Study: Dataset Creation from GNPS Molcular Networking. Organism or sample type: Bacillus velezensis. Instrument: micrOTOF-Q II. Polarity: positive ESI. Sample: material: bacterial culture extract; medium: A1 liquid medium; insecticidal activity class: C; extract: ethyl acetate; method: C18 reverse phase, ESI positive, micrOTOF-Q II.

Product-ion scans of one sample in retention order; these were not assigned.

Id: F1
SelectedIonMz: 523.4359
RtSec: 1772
mz: [109.0709, 118.0724, 130.1541, 145.1237, 217.1817, 269.2461, 270.0750, 270.2757, 271.0903, 283.2621, 288.0896, 289.0926, 289.2246, 290.1050, 300.0852, 330.1162, 331.1331, 345.0858, 357.1430, 405.1197, 479.2998, 485.3639, 489.4557, 509.3870, 520.1673, 521.1725, 521.3394, 521.9323]
intensity: [6.4, 6.6, 7.0, 100.0, 6.0, 9.3, 18.3, 18.6, 18.4, 24.1, 22.7, 11.3, 10.6, 6.0, 7.2, 6.0, 9.6, 9.1, 16.5, 14.6, 9.5, 8.1, 6.3, 6.0, 11.7, 33.6, 38.9, 8.0]

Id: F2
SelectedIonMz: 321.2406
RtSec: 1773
mz: [91.0466, 92.0597, 93.0670, 95.0927, 106.0659, 107.0811, 109.0894, 111.0734, 113.0501, 119.0855, 120.0837, 121.0977, 135.1082, 147.1191, 151.1120, 245.2078, 253.2258, 263.2091, 267.2124, 277.2041, 284.9233, 285.2255, 285.3570, 303.3200, 310.9126, 319.1069, 319.1961, 319.3288]
intensity: [100.0, 37.9, 23.2, 64.3, 29.5, 39.0, 34.7, 37.9, 48.4, 63.2, 37.9, 74.8, 62.1, 53.7, 21.1, 50.5, 47.4, 35.8, 29.5, 25.3, 8.4, 43.2, 10.5, 34.7, 9.5, 37.9, 16.9, 35.8]

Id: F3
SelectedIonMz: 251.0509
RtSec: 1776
mz: [91.0443, 92.0183, 95.0423, 97.0706, 98.9701, 113.0046, 130.0359, 150.0410, 152.0700, 153.0631, 232.0706, 233.0384]
intensity: [71.6, 79.1, 14.9, 16.4, 67.2, 94.0, 98.5, 53.7, 100.0, 55.2, 61.2, 58.2]

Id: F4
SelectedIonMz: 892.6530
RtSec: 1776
mz: [101.0527, 107.0776, 270.0360, 271.0320, 273.1019, 280.2759, 283.1325, 300.2726, 314.0566, 338.0883, 353.7245, 377.2073, 399.2574, 424.3086, 429.2889, 505.2007, 505.3605, 523.3540, 532.5896, 574.3492, 628.4225, 740.4179, 760.3770, 775.4474, 789.1163, 790.5958, 877.6185, 879.4482]
intensity: [25.6, 24.4, 64.4, 36.3, 24.4, 25.6, 24.4, 25.6, 28.1, 23.1, 26.9, 23.8, 28.8, 47.5, 28.8, 30.0, 23.1, 25.6, 27.5, 24.4, 38.1, 27.5, 23.8, 26.9, 26.9, 23.1, 100.0, 26.9]

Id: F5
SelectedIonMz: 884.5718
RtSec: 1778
mz: [91.0482, 119.0126, 163.0727, 276.0096, 291.2263, 293.2171, 307.2816, 316.1174, 351.1167, 354.2243, 374.2181, 387.1593, 399.2061, 413.1684, 418.1400, 445.3251, 461.3484, 495.3435, 497.3080, 498.4322, 498.5497, 520.8296, 599.4301, 615.4188, 625.5179, 631.4257, 636.9504, 751.4718]
intensity: [61.8, 30.9, 42.7, 41.8, 85.4, 59.1, 51.8, 43.6, 47.3, 31.8, 31.8, 38.2, 39.1, 33.6, 44.6, 31.8, 31.8, 44.6, 30.9, 50.0, 36.4, 34.5, 32.7, 100.0, 30.9, 37.3, 40.0, 32.7]

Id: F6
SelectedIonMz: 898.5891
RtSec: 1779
mz: [254.2772, 273.1839, 283.2756, 307.2779, 311.2998, 335.2393, 337.2342, 341.2786, 383.3136, 423.3081, 426.7924, 435.3246, 498.1987, 501.3094, 509.5218, 510.5229, 511.5193, 523.3954, 527.3288, 573.4991, 602.2689, 608.6311, 640.3431, 669.5686, 679.4610, 690.5087, 783.5878, 833.6013]
intensity: [44.6, 27.7, 30.1, 32.5, 21.1, 22.3, 18.1, 19.3, 34.9, 20.5, 25.3, 24.1, 18.7, 20.5, 35.5, 100.0, 24.7, 24.1, 17.5, 28.9, 25.3, 15.7, 18.1, 21.1, 16.9, 19.3, 16.9, 24.1]

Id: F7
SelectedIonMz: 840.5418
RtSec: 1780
mz: [89.0554, 91.0509, 107.0892, 121.0657, 133.0758, 135.1124, 163.0729, 164.0941, 274.1798, 291.2282, 340.1982, 343.2590, 357.1404, 384.2809, 423.3039, 425.2697, 431.4991, 439.2386, 449.3325, 451.3155, 452.2954, 453.3073, 471.3616, 504.7774, 517.8365, 547.3985, 680.6254, 840.5515]
intensity: [12.4, 37.6, 11.6, 17.0, 13.4, 12.9, 25.5, 20.4, 15.5, 16.0, 12.9, 11.1, 26.0, 10.8, 20.6, 11.6, 15.2, 12.4, 11.9, 46.1, 12.4, 10.8, 14.4, 15.2, 13.9, 10.8, 31.4, 100.0]

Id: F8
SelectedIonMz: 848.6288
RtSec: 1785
mz: [133.0779, 177.1096, 285.1159, 299.0531, 317.2117, 329.3089, 341.0173, 355.0704, 356.0562, 359.0195, 371.0979, 373.1761, 398.2246, 425.2871, 431.0765, 445.8408, 460.2878, 461.3613, 635.3772, 752.4876, 816.5458, 831.5896, 832.6014, 832.8817, 833.6033, 834.6348, 845.4656, 848.6226]
intensity: [10.0, 8.6, 5.2, 11.2, 6.1, 7.8, 5.5, 15.1, 5.3, 5.5, 10.7, 14.1, 7.5, 10.6, 7.4, 6.0, 10.1, 6.3, 7.9, 7.7, 6.0, 19.5, 49.0, 5.6, 18.0, 5.8, 6.4, 100.0]

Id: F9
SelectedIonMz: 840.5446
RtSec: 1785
mz: [91.0524, 101.0670, 105.0685, 117.0648, 119.0852, 121.0967, 133.0819, 162.1094, 163.0744, 261.2208, 270.0608, 271.2750, 275.9915, 291.2243, 293.2362, 295.1460, 314.7291, 441.2756, 442.2741, 451.3911, 453.3110, 532.3513, 680.6057, 794.4686, 824.5107, 825.4981, 838.2667, 840.5465]
intensity: [10.9, 4.1, 5.4, 4.7, 4.4, 3.5, 6.3, 4.6, 14.3, 3.8, 4.3, 4.1, 3.8, 13.3, 3.6, 6.3, 3.9, 6.2, 4.3, 4.1, 5.3, 3.6, 4.9, 3.8, 5.3, 5.1, 3.7, 100.0]

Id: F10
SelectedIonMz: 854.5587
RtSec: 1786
mz: [101.0595, 105.0715, 109.0979, 117.0478, 129.0698, 149.1458, 174.0950, 277.2060, 280.1537, 292.0555, 317.1003, 322.1311, 322.2953, 357.1417, 359.1559, 423.3333, 442.3307, 450.3626, 465.2551, 466.2643, 466.5377, 467.5471, 480.3511, 503.3462, 690.9563, 764.5646, 838.5604, 854.5545]
intensity: [18.1, 18.4, 21.4, 17.3, 28.4, 16.6, 14.8, 15.1, 14.8, 25.8, 17.7, 18.4, 16.2, 33.2, 16.6, 14.8, 16.6, 15.1, 26.9, 35.4, 45.8, 21.0, 15.9, 15.5, 17.7, 17.0, 25.5, 100.0]

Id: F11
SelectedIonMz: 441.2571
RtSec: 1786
mz: [103.0430, 105.0659, 106.0328, 107.0598, 117.0569, 119.0858, 121.0649, 145.1170, 270.1287, 291.2343, 292.0440, 309.0605, 315.1695, 324.0763, 325.1113, 328.0583, 339.2695, 349.2682, 357.1438, 358.1410, 368.1396, 380.3182, 391.3236, 400.1836, 409.3416, 425.3154, 439.1082, 439.3038]
intensity: [13.1, 16.8, 13.4, 24.7, 15.8, 13.4, 14.8, 13.1, 15.8, 27.5, 13.7, 15.5, 21.3, 29.9, 13.1, 15.8, 15.5, 16.8, 100.0, 24.1, 15.5, 14.4, 15.5, 17.9, 14.8, 43.3, 16.5, 35.0]

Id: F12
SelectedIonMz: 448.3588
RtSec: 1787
mz: [91.0468, 105.1028, 108.0832, 110.0564, 111.1098, 119.0875, 123.0828, 149.0171, 247.9980, 291.2125, 295.2281, 299.1545, 299.2461, 300.2351, 327.1839, 335.2765, 344.9792, 379.2672, 384.4035, 395.3381, 411.3390, 413.3760, 415.3617, 429.3457, 430.3484, 432.3753, 445.3477, 446.3570]
intensity: [63.5, 67.3, 55.8, 73.1, 100.0, 82.7, 69.3, 57.7, 96.2, 94.3, 57.7, 75.0, 80.8, 82.7, 63.5, 92.3, 78.9, 61.5, 69.3, 57.7, 90.4, 78.9, 65.4, 63.5, 57.7, 82.7, 86.5, 75.0]
